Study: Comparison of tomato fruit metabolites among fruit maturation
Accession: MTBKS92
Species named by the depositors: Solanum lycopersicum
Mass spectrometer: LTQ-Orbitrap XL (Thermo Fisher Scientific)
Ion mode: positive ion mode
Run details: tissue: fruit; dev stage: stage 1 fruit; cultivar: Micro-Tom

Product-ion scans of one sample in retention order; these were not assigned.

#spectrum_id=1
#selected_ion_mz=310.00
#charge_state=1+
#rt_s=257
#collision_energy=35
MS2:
130.75; 43
267.66; 34
291.81; 13
292.76; 24
309.76; 999
END

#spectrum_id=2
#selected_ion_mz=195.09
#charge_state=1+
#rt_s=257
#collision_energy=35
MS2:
106.94; 1
108.90; 1
132.84; 1
134.87; 1
136.87; 1
148.84; 1
153.91; 1
158.86; 1
166.84; 3
176.82; 4
194.74; 999
END

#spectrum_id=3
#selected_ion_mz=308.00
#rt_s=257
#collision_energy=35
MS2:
265.69; 32
266.74; 7
279.85; 7
289.69; 8
307.67; 999
END

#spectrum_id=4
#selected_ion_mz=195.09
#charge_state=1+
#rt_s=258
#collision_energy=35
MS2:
194.78; 999
END

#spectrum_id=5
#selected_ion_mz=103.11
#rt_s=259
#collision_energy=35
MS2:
59.95; 196
60.58; 999
84.64; 883
85.89; 71
END

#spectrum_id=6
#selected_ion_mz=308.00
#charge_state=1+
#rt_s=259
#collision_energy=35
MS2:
265.72; 34
266.80; 6
279.82; 6
289.67; 11
307.69; 999
END

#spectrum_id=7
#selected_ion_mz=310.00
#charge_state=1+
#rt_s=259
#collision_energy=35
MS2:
130.73; 47
267.64; 34
281.79; 7
291.96; 16
292.73; 15
309.70; 999
END

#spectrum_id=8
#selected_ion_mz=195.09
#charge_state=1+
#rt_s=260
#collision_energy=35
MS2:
194.80; 999
END

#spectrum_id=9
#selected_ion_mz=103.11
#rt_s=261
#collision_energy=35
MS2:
60.69; 471
84.71; 999
END

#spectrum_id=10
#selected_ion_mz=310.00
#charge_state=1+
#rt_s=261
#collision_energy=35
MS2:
130.72; 46
267.71; 27
281.80; 8
291.79; 22
292.80; 17
309.72; 999
END

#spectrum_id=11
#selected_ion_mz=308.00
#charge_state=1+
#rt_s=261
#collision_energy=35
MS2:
265.65; 32
279.79; 7
289.79; 9
290.80; 8
307.74; 999
END

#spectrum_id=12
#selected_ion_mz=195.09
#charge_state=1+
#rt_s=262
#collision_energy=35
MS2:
194.77; 999
END

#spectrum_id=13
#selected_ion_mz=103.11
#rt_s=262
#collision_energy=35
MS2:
60.70; 999
82.00; 110
84.67; 954
END

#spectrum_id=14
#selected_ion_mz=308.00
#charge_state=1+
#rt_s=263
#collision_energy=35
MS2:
265.67; 29
266.73; 7
279.84; 7
289.73; 13
290.82; 9
307.73; 999
END

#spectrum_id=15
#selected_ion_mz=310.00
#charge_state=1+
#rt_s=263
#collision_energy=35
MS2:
130.75; 54
267.62; 30
281.80; 9
291.86; 21
292.71; 17
309.72; 999
END

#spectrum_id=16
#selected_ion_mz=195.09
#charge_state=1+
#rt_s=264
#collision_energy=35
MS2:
194.77; 999
END

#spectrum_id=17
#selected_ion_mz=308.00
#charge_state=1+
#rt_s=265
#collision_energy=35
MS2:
265.62; 27
266.77; 9
279.75; 8
289.80; 8
290.80; 6
307.71; 999
END

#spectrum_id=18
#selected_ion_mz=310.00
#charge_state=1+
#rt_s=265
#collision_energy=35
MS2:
130.67; 47
267.64; 28
281.87; 8
291.59; 13
292.64; 26
309.71; 999
END

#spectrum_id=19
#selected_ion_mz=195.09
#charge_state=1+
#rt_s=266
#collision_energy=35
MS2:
153.86; 1
165.06; 1
166.81; 3
176.79; 6
186.91; 1
194.72; 999
END

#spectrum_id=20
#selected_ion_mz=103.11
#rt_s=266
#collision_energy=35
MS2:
58.97; 34
59.59; 192
60.55; 232
82.20; 271
84.70; 999
90.66; 223
END

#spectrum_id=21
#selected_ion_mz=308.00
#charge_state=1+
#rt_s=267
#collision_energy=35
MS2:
265.65; 31
279.76; 7
289.69; 8
307.69; 999
END

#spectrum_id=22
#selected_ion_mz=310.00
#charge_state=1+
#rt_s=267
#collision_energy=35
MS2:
130.67; 34
267.79; 32
281.86; 6
291.80; 17
292.71; 24
309.71; 999
END

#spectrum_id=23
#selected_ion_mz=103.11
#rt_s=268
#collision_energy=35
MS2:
82.06; 251
84.62; 999
91.09; 150
END

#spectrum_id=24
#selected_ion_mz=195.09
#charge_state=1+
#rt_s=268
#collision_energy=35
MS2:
194.80; 999
END

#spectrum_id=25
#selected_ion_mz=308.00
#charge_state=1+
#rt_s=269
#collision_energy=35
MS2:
265.62; 29
266.71; 6
279.72; 6
289.81; 10
290.85; 6
307.69; 999
END

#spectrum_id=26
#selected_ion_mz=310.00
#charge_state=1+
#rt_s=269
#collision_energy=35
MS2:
130.72; 34
267.70; 35
281.69; 6
291.89; 16
292.68; 24
309.67; 999
END

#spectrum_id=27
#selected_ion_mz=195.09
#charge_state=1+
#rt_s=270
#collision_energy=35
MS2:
118.94; 1
148.92; 1
165.82; 1
166.91; 4
176.86; 5
177.85; 1
194.76; 999
END

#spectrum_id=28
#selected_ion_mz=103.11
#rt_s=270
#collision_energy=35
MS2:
59.26; 344
60.66; 999
82.30; 288
84.65; 556
END

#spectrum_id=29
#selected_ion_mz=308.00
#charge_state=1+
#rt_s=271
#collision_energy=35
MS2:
265.72; 29
266.79; 7
279.83; 8
289.75; 9
290.82; 7
307.70; 999
END

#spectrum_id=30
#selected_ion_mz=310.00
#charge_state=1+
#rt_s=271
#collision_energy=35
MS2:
130.70; 27
267.70; 30
281.72; 6
291.73; 13
292.64; 19
309.71; 999
END

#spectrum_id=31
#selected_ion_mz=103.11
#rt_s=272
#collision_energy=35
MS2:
60.63; 875
61.90; 39
82.03; 631
84.75; 999
END

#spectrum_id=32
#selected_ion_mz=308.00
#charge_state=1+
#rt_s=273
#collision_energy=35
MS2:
265.70; 28
279.74; 7
290.75; 12
307.72; 999
END

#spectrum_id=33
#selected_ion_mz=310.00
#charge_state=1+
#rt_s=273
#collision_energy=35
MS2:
130.74; 12
267.71; 30
268.76; 6
291.90; 16
292.73; 13
309.71; 999
END

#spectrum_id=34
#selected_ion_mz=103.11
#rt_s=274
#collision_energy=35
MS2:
60.51; 639
84.63; 999
END

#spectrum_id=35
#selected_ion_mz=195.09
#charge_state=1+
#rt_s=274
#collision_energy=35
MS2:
194.77; 999
END

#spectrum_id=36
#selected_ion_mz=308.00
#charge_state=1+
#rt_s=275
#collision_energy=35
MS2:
265.59; 30
266.71; 5
289.73; 11
307.68; 999
END

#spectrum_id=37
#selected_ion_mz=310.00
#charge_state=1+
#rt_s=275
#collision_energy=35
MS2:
267.66; 28
281.87; 6
291.84; 10
292.77; 13
309.70; 999
END

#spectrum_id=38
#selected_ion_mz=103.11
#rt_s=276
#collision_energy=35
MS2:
60.68; 547
83.87; 194
84.75; 999
100.89; 35
END

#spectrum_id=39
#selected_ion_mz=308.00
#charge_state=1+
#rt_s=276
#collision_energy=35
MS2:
265.66; 29
266.71; 6
289.72; 9
290.73; 6
307.73; 999
END

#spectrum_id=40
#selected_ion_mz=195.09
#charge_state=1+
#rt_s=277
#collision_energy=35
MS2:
132.95; 1
136.82; 1
148.92; 1
150.91; 1
159.15; 1
165.95; 1
166.93; 4
176.83; 4
194.75; 999
END
